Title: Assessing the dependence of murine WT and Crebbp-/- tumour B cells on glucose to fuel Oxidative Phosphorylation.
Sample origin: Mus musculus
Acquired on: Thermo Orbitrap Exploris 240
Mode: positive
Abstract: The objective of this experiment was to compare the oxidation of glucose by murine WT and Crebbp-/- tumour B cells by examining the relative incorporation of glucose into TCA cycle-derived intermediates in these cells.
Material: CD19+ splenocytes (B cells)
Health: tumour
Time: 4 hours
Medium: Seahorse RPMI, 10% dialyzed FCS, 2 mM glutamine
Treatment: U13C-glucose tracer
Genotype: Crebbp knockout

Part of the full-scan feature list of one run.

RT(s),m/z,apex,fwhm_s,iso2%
487,346.047,2.0e5,12,-
487,659.139,7.1e4,5,-
487,176.092,7.0e4,24,-
487,543.156,6.1e4,11,-
488,106.050,4.7e5,4,-
488,329.174,1.7e5,6,-
488,493.091,1.6e5,8,-
489,148.055,2.0e5,9,-
489,123.055,1.8e5,22,-
489,768.123,1.2e5,9,-
489,108.057,1.2e5,4,-
489,361.183,1.0e5,6,-
489,101.060,8.0e4,10,-
489,277.199,6.6e4,25,-
489,151.071,1.1e6,4,-
489,118.086,9.6e5,31,-
489,132.056,3.1e5,5,-
489,178.123,2.0e5,82,-
489,212.107,1.5e5,17,-
489,477.114,9.8e4,9,-
489,149.067,8.8e4,5,-
489,386.068,6.3e4,10,-
489,168.044,5.1e4,5,-
490,186.124,4.1e5,26,-
490,213.092,2.7e5,18,-
490,381.130,1.3e5,8,-
490,227.200,5.8e4,18,-
490,515.073,5.8e4,7,-
490,244.118,5.7e4,9,-
490,108.081,5.4e4,8,-
491,107.053,3.8e5,8,-
491,295.114,2.3e5,8,-
491,108.057,1.8e5,6,-
491,317.096,1.5e5,7,-
491,280.122,1.4e5,16,-
491,340.081,1.0e5,10,-
491,528.171,8.4e4,9,-
491,356.185,7.7e4,8,-
491,89.071,7.0e4,12,-
491,175.133,5.2e4,21,-
492,76.039,8.5e5,7,-
492,131.053,6.1e5,9,-
492,192.024,4.6e5,11,-
492,132.057,3.8e5,6,-
492,147.092,3.4e5,204,-
492,333.061,3.3e5,10,-
492,317.083,3.3e5,10,13
492,339.077,1.8e5,7,-
492,152.074,1.3e5,7,-
492,339.065,1.2e5,8,-
492,502.096,9.4e4,8,-
492,362.158,7.1e4,10,-
492,85.029,6.6e4,7,-
492,582.273,6.2e4,43,-
492,239.149,5.9e4,19,-
492,526.432,5.9e4,14,-
493,480.114,4.2e5,7,29
493,170.042,3.1e5,8,-
493,149.058,2.9e5,7,-
493,226.038,2.9e5,8,-
493,103.058,2.1e5,7,-
493,109.060,2.0e5,9,-
493,78.046,1.9e5,6,-
493,104.062,1.4e5,8,-
493,131.034,1.4e5,7,-
493,530.271,1.4e5,9,-
493,92.071,9.4e4,11,-
493,242.158,6.5e4,23,-
493,445.053,6.4e4,5,-
493,822.436,5.9e4,8,-
493,202.107,5.9e4,121,-
493,172.097,5.6e4,7,-
493,425.363,5.4e4,19,-
493,506.205,5.3e4,15,-
494,213.095,8.3e5,18,-
494,544.148,1.3e5,10,-
494,464.136,1.2e5,6,-
494,193.095,8.5e4,14,-
494,238.107,8.2e4,11,-
494,290.072,8.0e4,9,-
494,261.160,6.7e4,24,-
494,366.211,6.7e4,29,-
494,175.108,6.6e4,6,-
494,304.017,5.4e4,8,-
495,212.100,8.9e5,22,-
495,148.063,5.9e5,9,-
495,212.103,4.3e5,16,-
495,148.065,2.7e5,8,-
495,216.063,1.8e5,5,-
495,290.124,1.5e5,17,-
495,403.112,1.3e5,13,-
495,334.064,1.1e5,9,-
495,215.103,1.0e5,9,-
495,309.129,9.3e4,6,-
495,422.184,8.6e4,18,-
495,126.103,8.3e4,9,-
495,361.060,8.0e4,11,-
495,332.149,7.6e4,23,-
495,401.195,6.8e4,14,-
495,600.284,6.7e4,20,-
495,227.114,6.5e4,6,-
495,269.247,6.3e4,7,-
495,338.342,6.0e4,12,-
496,95.061,9.9e5,16,-
496,250.051,9.2e5,14,8
496,382.201,2.9e5,17,-
496,212.139,1.3e5,25,-
496,249.108,1.2e5,8,-
496,397.096,7.8e4,13,-
496,355.043,7.7e4,8,-
496,447.161,7.2e4,5,-
496,211.169,6.5e4,76,-
496,302.139,5.6e4,23,-
497,445.165,8.2e5,7,-
497,118.061,2.4e5,8,-
497,227.034,1.5e5,15,-
497,375.091,1.4e5,5,-
497,136.062,1.1e5,11,-
497,516.127,1.0e5,6,-
497,380.174,9.2e4,15,-
497,587.249,8.2e4,12,-
497,103.087,6.7e4,19,-
497,405.173,6.6e4,10,-
498,353.109,5.8e5,6,-
498,150.128,2.6e5,178,-
498,513.139,2.2e5,7,-
498,306.130,1.1e5,6,-
498,461.139,9.6e4,4,-
498,439.211,8.7e4,17,-
498,325.610,7.9e4,7,-
498,229.199,7.2e4,29,-
498,286.201,7.1e4,8,-
499,417.143,9.8e5,11,-
499,184.038,2.9e5,4,-
499,369.074,1.6e5,5,-
499,656.254,1.6e5,7,-
499,392.135,1.4e5,8,-
499,227.139,5.8e4,25,-
500,184.058,2.6e5,10,-
500,425.045,2.0e5,13,-
500,184.056,1.7e5,12,-
500,495.121,1.1e5,6,-
500,360.181,9.3e4,9,-
500,394.190,8.5e4,23,-
500,449.088,2.0e5,9,-
500,403.132,1.9e5,9,-
500,487.073,1.6e5,9,-
500,228.037,1.3e5,7,-
501,161.107,8.5e5,168,-
501,125.000,4.6e5,8,-
501,378.124,3.0e5,6,-
501,638.194,2.8e5,8,-
501,91.785,2.4e5,5,-
501,86.097,2.3e5,9,-
501,294.580,2.3e5,8,-
501,531.137,2.1e5,13,-
501,98.984,2.1e5,6,-
501,592.162,1.8e5,5,-
501,480.655,1.7e5,5,-
501,600.210,1.4e5,6,-
501,212.052,1.3e5,21,-
501,628.231,1.2e5,9,-
501,323.175,1.1e5,19,-
501,203.086,1.1e5,14,-
501,536.153,1.0e5,12,-
501,297.160,1.0e5,21,-
501,405.096,9.1e4,6,-
501,388.197,8.9e4,10,-
501,265.080,8.7e4,6,-
501,269.211,8.3e4,32,-
502,297.588,5.2e5,9,-
502,386.113,4.5e5,6,-
502,491.157,4.1e5,9,-
502,368.137,3.7e5,6,-
502,339.108,2.9e5,6,-
502,400.124,2.3e5,6,-
502,413.119,2.3e5,8,-
502,226.993,1.8e5,10,-
502,572.188,1.8e5,6,-
502,178.159,1.8e5,17,-
502,390.103,1.5e5,8,-
502,264.055,1.4e5,14,-
502,455.128,1.4e5,10,-
502,359.562,1.3e5,9,-
502,371.132,1.1e5,5,-
502,308.579,1.0e5,12,-
502,171.115,8.8e4,8,-
502,269.566,7.8e4,8,-
502,82.053,7.5e4,15,-
503,606.249,6.5e5,8,-
503,184.108,6.3e5,6,-
503,184.038,4.5e5,9,-
503,377.151,4.3e5,9,-
503,222.029,3.9e5,15,-
503,336.577,2.3e5,5,-
503,152.047,1.2e5,326,-
503,491.657,1.2e5,5,-
503,308.591,1.1e5,9,-
503,433.117,1.0e5,11,-
503,477.633,8.3e4,6,-
